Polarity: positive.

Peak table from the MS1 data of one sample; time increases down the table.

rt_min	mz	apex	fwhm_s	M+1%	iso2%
16.80	500.528	7.5e0	7	-	-
16.81	541.128	4.5e1	4	-	-
16.81	505.456	1.0e1	6	-	-
16.83	539.169	2.8e1	4	-	-
16.83	552.538	2.4e1	5	-	-
16.83	399.301	2.2e1	4	-	-
16.83	136.022	1.3e1	3	-	-
16.83	158.959	9.0e0	4	-	-
16.83	704.719	7.1e0	5	-	-
16.83	304.979	7.1e0	4	-	-
16.84	596.600	2.7e1	5	-	-
16.84	564.552	2.2e1	5	-	-
16.84	560.520	1.4e1	7	-	-
16.84	747.580	5.1e0	5	-	-
16.84	146.982	3.6e1	10	-	-
16.84	634.621	3.0e1	5	-	-
16.84	536.515	2.2e1	9	-	-
16.84	141.959	2.2e1	9	-	-
16.84	520.485	1.8e1	5	-	-
16.84	185.117	8.1e0	10	-	-
16.84	703.558	6.1e0	4	-	-
16.85	526.524	2.3e1	12	-	-
16.85	443.334	2.2e1	8	-	-
16.85	638.667	1.9e1	4	-	-
16.85	660.646	1.8e1	9	-	-
16.86	550.526	2.7e1	4	-	-
16.86	524.501	2.1e1	3	-	-
16.86	609.625	1.7e1	4	-	-
16.87	630.568	1.4e1	3	-	-
16.87	598.510	1.0e1	4	-	-
16.87	498.518	9.1e0	4	-	-
16.88	594.606	2.7e1	6	-	-
16.88	616.573	2.3e1	5	-	-
16.88	650.649	2.2e1	3	-	-
16.88	772.225	4.1e0	4	-	-
16.89	554.571	2.1e1	6	-	-
16.89	644.602	1.7e1	7	-	-
16.89	229.139	1.6e1	6	-	-
16.89	539.531	1.1e1	4	-	-
16.90	678.689	1.5e1	5	-	-
16.90	606.589	3.4e1	4	-	-
16.90	141.964	2.2e1	8	-	-
16.90	662.650	2.2e1	7	-	-
16.90	631.593	1.6e1	4	-	-
16.91	672.641	1.6e1	5	-	-
16.91	102.093	1.4e1	5	-	-
16.91	572.513	1.1e1	4	-	-
16.92	580.582	3.5e1	8	-	-
16.92	273.169	3.4e1	6	-	-
16.92	573.488	1.2e1	5	-	-
16.93	648.648	2.2e1	7	-	-
16.93	628.596	1.3e1	4	-	-
16.93	257.137	1.1e1	4	-	-
16.93	691.685	6.1e0	3	-	-
16.94	217.104	2.1e1	4	-	-
16.94	129.991	1.7e1	11	-	-
16.94	544.468	1.3e1	3	-	-
16.94	371.316	1.0e1	4	-	-
16.95	393.301	3.1e1	4	-	-
16.95	608.615	2.9e1	5	-	-
16.95	578.569	2.4e1	5	-	-
16.95	650.663	1.7e1	4	-	-
16.95	391.288	4.1e1	5	-	-
16.95	646.610	2.1e1	7	-	-
16.95	487.357	1.6e1	4	-	-
16.95	482.460	1.2e1	6	-	-
16.96	534.507	1.8e1	5	-	-
16.96	581.577	1.5e1	4	-	-
16.97	552.546	1.9e1	4	-	-
16.97	536.505	1.8e1	3	-	-
16.98	542.455	9.1e0	4	-	-
16.99	438.266	2.6e1	4	-	-
16.99	452.396	1.0e1	4	-	-
17.00	698.663	3.2e1	3	-	-
17.00	560.519	1.9e1	4	-	-
17.00	268.264	1.8e1	4	-	-
17.00	638.647	1.7e1	5	-	-
17.00	173.134	1.6e1	4	-	-
17.00	149.933	1.3e1	7	-	-
17.00	619.606	1.0e1	3	-	-
17.00	715.202	1.0e1	7	-	-
17.01	303.313	3.5e1	2	-	-
17.01	374.314	3.5e1	4	-	-
17.01	697.645	3.4e1	4	-	-
17.01	248.165	2.2e1	4	-	-
17.01	146.986	3.3e1	5	-	-
17.01	209.155	2.5e1	4	-	-
17.01	565.558	1.0e1	4	-	-
17.03	674.666	2.2e1	4	-	-
17.03	129.986	1.6e1	6	-	-
17.03	124.084	1.0e1	4	-	-
17.04	580.572	4.3e1	6	-	-
17.04	631.590	1.7e1	9	-	-
17.04	149.024	1.3e1	5	-	-
17.04	558.480	1.2e1	6	-	-
17.04	184.995	9.1e0	5	-	-
17.05	512.517	1.6e1	6	-	-
17.05	526.428	1.5e1	5	-	-
17.05	136.021	1.4e1	5	-	-
17.05	493.451	7.7e0	5	-	-
17.06	604.577	3.6e1	10	-	-
17.06	541.552	1.4e1	9	-	-
17.06	540.439	9.8e0	4	-	-
17.06	145.960	5.1e0	3	-	-
17.06	620.612	3.8e1	10	-	-
17.06	602.553	2.1e1	5	-	-
17.06	562.523	2.0e1	4	-	-
17.06	553.539	1.6e1	5	-	-
17.06	124.088	1.2e1	5	-	-
17.06	689.680	1.2e1	4	-	-
17.06	525.532	8.1e0	4	-	-
17.07	538.527	3.3e1	4	-	-
17.07	618.585	3.1e1	4	-	-
17.07	103.957	2.4e1	28	-	-
17.07	616.590	2.0e1	8	-	-
17.07	642.585	1.9e1	6	-	-
17.07	575.412	1.7e1	6	-	-
17.07	532.482	1.7e1	8	-	-
17.07	692.713	1.6e1	4	-	-
17.07	521.489	1.4e1	5	-	-
17.07	686.662	1.2e1	8	-	-
17.07	571.599	8.8e0	3	-	-
17.08	536.525	3.4e1	6	-	-
17.08	660.631	2.3e1	7	-	-
17.08	567.562	1.4e1	3	-	-
17.09	443.336	4.2e1	4	-	-
17.09	634.630	3.7e1	5	-	-
17.09	644.605	3.0e1	7	-	-
17.09	662.658	2.9e1	5	-	-
17.09	215.124	2.9e1	5	-	-
17.09	111.021	2.0e1	10	-	-
17.09	271.164	1.0e1	4	-	-
17.09	625.645	8.7e0	3	-	-
17.10	622.626	3.9e1	8	-	-
17.10	576.544	3.0e1	5	-	-
17.10	698.640	1.7e1	3	-	-
17.10	556.572	1.5e1	4	-	-
17.11	580.578	4.5e1	5	-	-
17.11	636.643	3.4e1	8	-	-
17.11	507.453	1.3e1	7	-	-
17.12	578.556	4.2e1	7	50	-
17.12	566.561	3.7e1	11	-	-
17.12	676.665	2.0e1	5	-	-
17.12	533.476	1.3e1	4	-	-
17.12	707.504	1.1e1	4	-	-
17.12	365.891	7.1e0	4	-	-
17.12	399.305	4.4e1	4	-	-
17.12	129.990	2.0e1	10	-	-
17.13	552.544	3.8e1	16	-	-
17.13	564.542	3.5e1	5	-	-
17.13	217.107	3.5e1	13	-	-
17.13	548.515	2.8e1	12	-	-
17.13	650.640	2.5e1	6	-	-
17.13	524.521	2.1e1	5	-	-
17.13	688.668	1.8e1	3	-	-
17.13	147.935	1.4e1	7	-	-
17.13	706.506	7.1e0	3	-	-
17.14	680.479	3.0e1	3	-	-
17.14	588.558	2.6e1	3	-	-
17.14	565.540	2.2e1	7	-	-
17.14	732.725	1.4e1	4	-	-
17.14	112.112	1.2e1	3	-	-
17.15	695.492	4.7e1	6	-	-
17.15	594.602	4.1e1	3	-	-
17.15	512.527	1.6e1	3	-	-
17.15	670.622	1.4e1	5	-	-
17.15	701.680	1.1e1	7	-	-
17.15	385.286	9.2e0	4	-	-
17.15	157.081	9.1e0	7	-	-
17.16	580.562	3.8e1	3	-	-
17.16	582.593	3.8e1	18	-	-
17.16	620.605	3.6e1	7	-	-
17.16	536.514	2.9e1	10	-	-
17.16	637.621	2.1e1	4	-	-
17.16	534.506	2.0e1	6	-	-
17.16	639.651	1.2e1	5	-	-
17.17	628.571	2.0e1	5	-	-
17.17	549.520	1.7e1	6	-	-
17.17	182.190	3.9e1	2	-	-
17.17	419.314	3.5e1	9	-	-
17.17	441.303	3.3e1	7	-	-
17.17	562.533	2.6e1	6	-	-
17.17	521.476	1.8e1	4	-	-
17.17	170.099	1.3e1	4	-	-
17.18	146.983	4.6e1	24	-	-
17.18	554.567	2.9e1	6	-	-
17.18	576.538	2.7e1	4	-	-
17.18	652.670	2.7e1	7	-	-
17.18	621.627	1.9e1	11	-	-
17.18	642.585	1.8e1	3	-	-
17.19	399.314	4.1e1	4	-	-
17.19	648.634	3.5e1	7	-	-
17.19	636.633	3.5e1	8	-	-
17.19	226.956	3.1e1	6	-	-
17.19	453.391	8.1e0	5	-	-
17.20	158.967	2.7e1	5	-	-
17.20	574.536	2.2e1	4	-	-
17.20	625.615	1.7e1	7	-	-
17.20	700.661	1.3e1	3	-	-
17.21	580.579	4.5e1	6	-	-
17.21	664.667	2.8e1	6	-	-
17.21	560.521	2.4e1	7	-	-
17.21	572.502	1.6e1	6	-	-
17.21	257.139	1.0e1	6	-	-
17.21	708.731	1.0e1	5	-	-
17.21	465.405	9.1e0	4	-	-
17.21	654.691	8.1e0	5	-	-
17.21	716.726	8.1e0	4	-	-
17.21	420.308	8.1e0	6	-	-
17.22	568.588	3.8e1	4	-	-
17.22	649.643	2.5e1	3	-	-
17.22	526.434	2.2e1	3	-	-
17.22	551.533	2.1e1	8	-	-
17.22	149.022	1.0e1	5	-	-
17.22	136.018	9.1e0	5	-	-
17.23	698.229	4.0e1	4	-	-
17.23	662.651	3.7e1	3	-	-
17.23	560.509	2.5e1	4	-	-
17.23	595.603	1.9e1	5	-	-
17.23	684.203	4.6e1	6	-	-
17.23	438.381	1.5e1	5	-	-
17.24	487.361	3.6e1	10	-	-
17.24	630.591	3.2e1	5	-	-
17.24	700.220	2.5e1	7	-	-
17.24	623.630	2.2e1	4	-	-
17.24	393.298	1.2e1	3	-	-
17.24	651.689	1.2e1	5	-	-
17.24	170.091	8.6e0	4	-	-
17.25	103.958	2.7e1	14	-	-
17.25	619.603	2.2e1	3	-	-
17.25	686.192	2.1e1	4	-	-
17.25	543.457	1.2e1	8	-	-
17.25	149.930	1.2e1	7	-	-
17.25	712.696	1.2e1	6	-	-
17.25	464.407	1.1e1	4	-	-
17.26	566.563	4.1e1	10	-	-
17.26	531.388	3.1e1	17	-	-
17.26	581.580	2.2e1	5	-	-
17.26	702.692	2.1e1	4	-	-
17.26	514.537	1.1e1	8	-	-
17.26	105.954	1.1e1	6	-	-
17.27	339.354	3.5e1	3	-	-
17.27	609.602	2.3e1	4	-	-
17.27	533.474	1.9e1	5	-	-
17.28	182.192	3.6e1	10	-	-
17.28	304.978	1.6e1	6	-	-
17.28	563.523	1.5e1	2	-	-
17.28	415.309	7.1e0	3	-	-
17.28	620.606	4.4e1	9	-	-
17.28	355.291	3.4e1	3	-	-
17.28	590.569	3.0e1	4	-	-
17.28	512.524	1.9e1	5	-	-
17.28	617.570	1.5e1	5	-	-
17.28	478.435	8.1e0	3	-	-
17.29	676.676	2.8e1	11	-	-
17.29	602.563	2.0e1	8	-	-
17.29	637.639	1.8e1	4	-	-
17.29	545.478	1.6e1	7	-	-
17.29	509.476	1.2e1	3	-	-
17.30	622.632	3.4e1	5	-	-
17.30	650.652	3.2e1	6	-	-
17.30	413.267	3.1e1	4	-	-
17.30	660.635	2.4e1	6	-	-
17.30	559.510	1.7e1	8	-	-
17.30	147.935	1.2e1	5	-	-
17.31	624.627	3.5e1	3	-	-
17.31	596.605	2.6e1	4	-	-
17.31	570.468	2.4e1	4	-	-
17.31	628.583	1.8e1	4	-	-
17.31	102.092	1.7e1	7	-	-
17.31	274.179	9.1e0	4	-	-
17.32	542.554	1.4e1	7	-	-
17.33	568.579	3.6e1	7	-	-
17.33	535.498	2.3e1	6	-	-
17.34	620.620	3.5e1	5	-	-
17.34	616.587	2.3e1	5	-	-
17.34	685.205	1.0e1	3	-	-
17.34	927.231	8.5e0	5	-	-
17.34	588.543	2.4e1	7	-	-
17.34	688.666	1.9e1	7	-	-
17.34	561.517	1.9e1	4	-	-
17.34	692.684	1.6e1	4	-	-
17.34	570.594	1.6e1	5	-	-
17.34	539.532	1.3e1	6	-	-
17.35	628.573	1.8e1	7	-	-
17.35	640.547	1.2e1	6	-	-
17.35	483.421	6.1e0	5	-	-
17.36	355.281	3.6e1	5	-	-
17.36	582.603	3.4e1	4	-	-
17.36	574.525	2.8e1	4	-	-
17.36	229.141	1.9e1	9	-	-
17.36	111.019	1.4e1	5	-	-
17.36	519.460	1.2e1	5	-	-
17.36	698.643	1.0e1	2	-	-
17.36	473.364	9.1e0	4	-	-
17.37	593.572	2.6e1	5	-	-
17.37	385.295	8.1e0	5	-	-
17.38	608.611	4.5e1	10	-	-
17.38	562.534	3.1e1	6	-	-
17.38	226.957	3.0e1	8	-	-
17.38	487.365	2.9e1	6	-	-
17.38	664.671	2.5e1	7	-	-
17.38	702.695	2.3e1	7	-	-
17.38	236.970	1.5e1	7	-	-
17.38	494.457	1.4e1	5	-	-
17.38	250.183	1.2e1	8	-	-
17.39	560.513	2.2e1	4	-	-
17.39	658.629	1.8e1	5	-	-
17.39	352.360	1.6e1	4	-	-
17.39	567.561	1.5e1	6	-	-
17.39	690.692	1.4e1	4	-	-
17.39	740.718	8.1e0	4	-	-
17.39	647.523	7.9e0	4	-	-
17.39	129.991	2.4e1	19	-	-
17.39	124.089	1.2e1	6	-	-
17.40	149.027	8.1e0	6	-	-
17.41	592.580	4.1e1	9	-	-
17.41	582.589	2.7e1	4	-	-
17.41	671.621	9.1e0	6	-	-
17.42	566.558	4.2e1	2	-	-
17.42	537.517	2.1e1	10	-	-
17.42	559.494	1.6e1	7	-	-
17.42	102.087	1.3e1	4	-	-
17.43	596.618	3.1e1	4	53	-
17.43	576.541	2.9e1	2	-	-
17.43	661.655	1.5e1	4	-	-
17.43	136.022	1.2e1	4	-	-
17.44	197.971	1.3e1	3	-	-
17.44	171.142	6.0e0	6	-	-
17.45	630.584	2.4e1	5	-	-
17.45	215.128	2.1e1	3	-	-
17.45	605.581	2.0e1	6	-	-
17.45	584.625	1.2e1	4	-	-
17.45	694.622	8.5e0	4	-	-
17.45	580.575	4.7e1	22	-	-
17.45	636.632	3.9e1	4	-	-
17.45	524.517	3.4e1	13	-	-
17.45	674.649	2.3e1	10	-	-
17.45	623.624	2.3e1	5	-	-
17.45	692.698	1.9e1	4	-	-
17.45	654.711	9.1e0	4	-	-
17.46	566.565	4.0e1	3	-	-
17.46	650.665	3.5e1	5	-	-
17.46	217.107	3.2e1	19	-	-
17.46	538.530	3.0e1	10	-	-
17.46	635.638	2.2e1	9	-	-
17.46	593.595	2.0e1	7	-	-
17.46	102.098	1.1e1	5	-	-
17.47	576.548	3.0e1	3	53	-
17.47	676.668	2.7e1	4	-	-
17.47	579.553	2.4e1	6	-	-
17.47	609.600	2.4e1	6	-	-
17.47	652.686	2.1e1	7	-	-
17.47	588.552	2.1e1	6	-	-
17.47	147.933	1.3e1	7	-	-
17.47	362.919	1.0e1	5	-	-
17.48	469.930	1.0e1	5	-	-
17.49	606.595	4.3e1	6	-	-
17.49	552.543	4.1e1	11	-	-
17.49	554.572	2.9e1	2	-	-
17.49	562.519	2.6e1	5	-	-
17.49	666.683	2.4e1	5	-	-
17.49	548.522	2.3e1	7	-	-
17.49	572.499	1.7e1	3	-	-
17.49	675.643	1.2e1	4	-	-
17.49	504.463	1.0e1	3	-	-
17.50	622.627	4.3e1	7	-	-
17.50	720.734	1.3e1	6	-	-
17.50	331.211	1.0e1	4	-	-
17.50	691.690	7.5e0	4	-	-
17.50	638.657	2.8e1	7	42	-
17.50	684.634	1.4e1	4	-	-
17.50	141.959	1.1e1	7	-	-
17.50	173.084	9.1e0	5	-	-
17.51	604.563	3.2e1	4	-	-
17.51	540.551	2.8e1	6	-	-
17.51	522.501	2.3e1	5	-	-
17.51	555.575	1.3e1	6	-	-
17.51	506.481	1.0e1	4	-	-
17.52	540.538	3.1e1	7	-	-
17.52	576.541	2.9e1	8	-	-
17.53	622.635	4.4e1	3	-	-
17.53	590.567	3.1e1	4	-	-
17.53	399.307	2.2e1	5	-	-
17.53	591.560	1.5e1	5	-	-
17.54	594.596	3.9e1	4	-	-
17.54	606.596	3.4e1	4	-	-
17.54	141.963	1.6e1	5	-	-
17.54	698.686	1.3e1	4	-	-
17.54	643.590	1.0e1	4	-	-
17.54	466.438	8.7e0	3	-	-
17.55	620.606	3.8e1	7	-	-
17.55	607.606	2.2e1	6	-	-
17.55	664.668	2.2e1	6	-	-
17.55	419.341	6.1e0	5	-	-
17.56	648.643	3.3e1	23	-	-
17.56	596.602	3.0e1	3	-	-
17.56	676.656	2.7e1	7	-	-
17.56	112.091	2.3e1	2	-	-
17.56	656.616	1.6e1	5	-	-
